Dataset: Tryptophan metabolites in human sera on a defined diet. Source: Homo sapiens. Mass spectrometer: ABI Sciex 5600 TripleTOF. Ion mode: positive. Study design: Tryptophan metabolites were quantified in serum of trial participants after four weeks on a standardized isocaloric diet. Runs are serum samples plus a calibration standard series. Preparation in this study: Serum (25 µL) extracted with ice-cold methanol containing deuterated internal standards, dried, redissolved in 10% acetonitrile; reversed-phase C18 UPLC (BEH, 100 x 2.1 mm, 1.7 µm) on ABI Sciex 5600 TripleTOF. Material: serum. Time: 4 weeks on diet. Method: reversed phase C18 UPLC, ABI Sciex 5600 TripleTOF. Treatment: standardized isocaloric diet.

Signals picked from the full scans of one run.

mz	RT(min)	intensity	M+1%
236.194	14.07	3.2e2	-
251.229	14.07	3.0e2	-
61.043	14.07	2.3e2	-
436.338	14.11	8.6e2	-
407.438	14.11	7.4e2	34
465.450	14.11	7.2e2	-
444.365	14.11	7.2e2	-
247.218	14.11	6.9e2	-
425.450	14.11	6.3e2	-
475.361	14.11	6.2e2	-
292.222	14.11	5.7e2	-
254.241	14.11	4.7e2	-
181.177	14.11	4.1e2	-
163.165	14.11	2.5e2	-
405.419	14.11	2.1e2	-
371.147	14.11	2.1e2	-
457.419	14.18	1.0e3	33
276.667	14.18	8.3e2	39
277.211	14.18	5.9e2	-
217.204	14.18	1.5e2	-
276.265	14.22	1.3e3	-
490.701	14.22	5.5e2	59
334.290	14.22	5.1e2	-
356.275	14.22	4.4e2	-
413.835	14.22	4.3e2	-
163.092	14.22	4.0e2	-
252.225	14.22	3.8e2	-
451.324	14.22	3.2e2	-
467.377	14.22	2.3e2	-
115.122	14.22	1.2e2	-
460.349	14.26	1.4e3	-
421.847	14.26	1.0e3	43
318.278	14.26	1.0e3	-
366.276	14.26	9.3e2	-
335.314	14.26	7.5e2	20
304.261	14.26	6.6e2	-
269.239	14.26	6.1e2	-
226.205	14.26	5.9e2	-
451.439	14.26	5.8e2	-
476.023	14.26	5.8e2	-
467.420	14.26	4.6e2	-
399.829	14.26	4.6e2	62
409.419	14.26	4.5e2	44
305.193	14.26	4.2e2	-
377.307	14.26	3.7e2	-
373.351	14.26	3.6e2	-
489.047	14.26	3.0e2	-
465.412	14.26	2.3e2	-
265.280	14.26	2.2e2	-
349.830	14.26	1.8e2	-
373.317	14.26	1.5e2	-
122.107	14.30	1.3e3	-
351.278	14.30	9.2e2	-
124.098	14.30	6.1e2	-
193.142	14.30	5.6e2	-
380.294	14.30	5.4e2	-
108.090	14.30	4.5e2	-
205.166	14.30	4.5e2	-
197.174	14.30	4.4e2	-
210.171	14.30	4.1e2	-
195.122	14.30	4.0e2	-
124.975	14.30	3.4e2	-
69.999	14.30	2.7e2	-
150.142	14.30	2.3e2	-
369.299	14.30	2.0e2	-
136.125	14.30	1.9e2	-
409.313	14.30	1.8e2	-
410.855	14.30	1.5e2	-
188.074	14.30	1.3e2	-
149.038	14.34	1.2e3	-
338.271	14.34	8.7e2	-
239.097	14.34	7.2e2	-
431.409	14.34	4.4e2	-
339.275	14.34	4.4e2	-
477.379	14.34	4.4e2	41
204.158	14.34	4.2e2	-
383.416	14.34	2.2e2	-
351.350	14.34	1.3e2	-
200.186	14.38	1.4e3	-
212.187	14.38	9.0e2	-
183.157	14.38	8.5e2	-
395.289	14.38	7.8e2	-
165.144	14.38	6.7e2	-
315.254	14.38	6.5e2	-
170.134	14.38	3.5e2	-
405.312	14.38	1.7e2	-
494.905	14.41	9.7e2	62
417.387	14.41	9.0e2	-
483.911	14.41	3.9e2	-
475.898	14.41	3.8e2	-
273.200	14.41	1.7e2	-
245.254	14.45	1.3e3	-
283.431	14.45	7.8e2	-
340.344	14.45	7.3e2	-
399.361	14.45	5.9e2	-
353.220	14.45	5.7e2	-
464.876	14.45	4.0e2	-
443.389	14.45	3.3e2	-
333.279	14.45	2.4e2	-
461.894	14.45	2.3e2	-
186.168	14.45	2.1e2	-
406.313	14.45	2.0e2	-
470.409	14.45	1.4e2	-
306.313	14.49	7.2e2	-
472.889	14.49	6.7e2	64
426.299	14.49	6.2e2	-
415.203	14.49	5.9e2	-
453.381	14.49	5.3e2	-
383.251	14.49	3.8e2	-
388.319	14.49	3.6e2	-
309.240	14.49	3.5e2	-
279.192	14.53	1.3e3	-
367.339	14.53	5.4e2	-
383.340	14.53	5.1e2	-
305.283	14.53	4.6e2	-
457.292	14.53	4.6e2	-
282.284	14.53	2.8e2	-
172.151	14.57	1.3e3	-
283.275	14.57	1.1e3	-
440.317	14.57	1.1e3	-
322.301	14.57	1.0e3	-
155.122	14.57	7.4e2	-
336.267	14.57	7.0e2	-
367.290	14.57	6.8e2	-
207.196	14.57	5.7e2	-
301.249	14.57	4.2e2	-
450.874	14.57	3.9e2	-
337.273	14.57	3.7e2	-
453.852	14.57	3.4e2	-
189.182	14.57	3.3e2	-
462.393	14.57	3.2e2	-
291.302	14.57	3.2e2	-
373.318	14.57	2.1e2	-
275.195	14.57	1.8e2	-
300.181	14.57	1.7e2	-
255.260	14.61	1.4e3	-
431.336	14.61	1.3e3	21
489.417	14.61	1.0e3	46
297.277	14.61	9.5e2	-
369.240	14.61	9.4e2	-
307.261	14.61	9.2e2	-
449.418	14.61	8.7e2	39
442.357	14.61	8.4e2	37
443.239	14.61	7.6e2	-
385.357	14.61	5.9e2	-
317.285	14.61	5.7e2	-
487.397	14.61	5.5e2	-
469.386	14.61	5.1e2	-
305.279	14.61	4.8e2	-
315.208	14.61	4.8e2	-
371.147	14.61	4.5e2	-
313.201	14.61	3.9e2	-
427.299	14.61	3.6e2	-
356.340	14.61	3.4e2	-
405.423	14.61	3.1e2	-
363.298	14.61	3.1e2	-
113.142	14.61	2.9e2	-
407.439	14.61	2.7e2	-
379.326	14.61	2.7e2	-
477.454	14.61	2.6e2	-
267.262	14.61	2.3e2	-
479.397	14.61	2.2e2	-
199.191	14.61	2.2e2	-
442.860	14.61	2.2e2	-
241.279	14.61	2.1e2	-
252.261	14.61	2.1e2	-
380.302	14.61	2.0e2	-
422.340	14.61	2.0e2	-
167.051	14.61	1.6e2	-
364.327	14.64	1.2e3	-
389.316	14.64	1.2e3	34
319.263	14.64	1.1e3	-
447.402	14.64	1.1e3	-
338.382	14.64	8.0e2	34
67.033	14.64	7.7e2	-
261.178	14.64	6.5e2	-
421.382	14.64	5.7e2	-
409.343	14.64	4.7e2	-
429.859	14.64	3.9e2	69
419.407	14.64	3.5e2	-
399.263	14.64	3.5e2	-
361.318	14.64	3.3e2	-
417.350	14.64	3.2e2	-
343.174	14.64	3.2e2	-
371.209	14.64	2.9e2	-
345.284	14.64	2.8e2	-
436.400	14.64	2.4e2	-
495.462	14.64	1.8e2	-
375.333	14.64	1.5e2	-
111.126	14.64	1.4e2	-
289.286	14.64	1.3e2	-
270.274	14.68	1.1e3	-
268.259	14.68	9.4e2	-
223.194	14.68	9.0e2	-
420.284	14.68	8.5e2	-
295.231	14.68	6.8e2	-
489.421	14.68	5.9e2	-
461.381	14.68	3.7e2	-
333.282	14.68	3.5e2	-
205.181	14.68	3.1e2	-
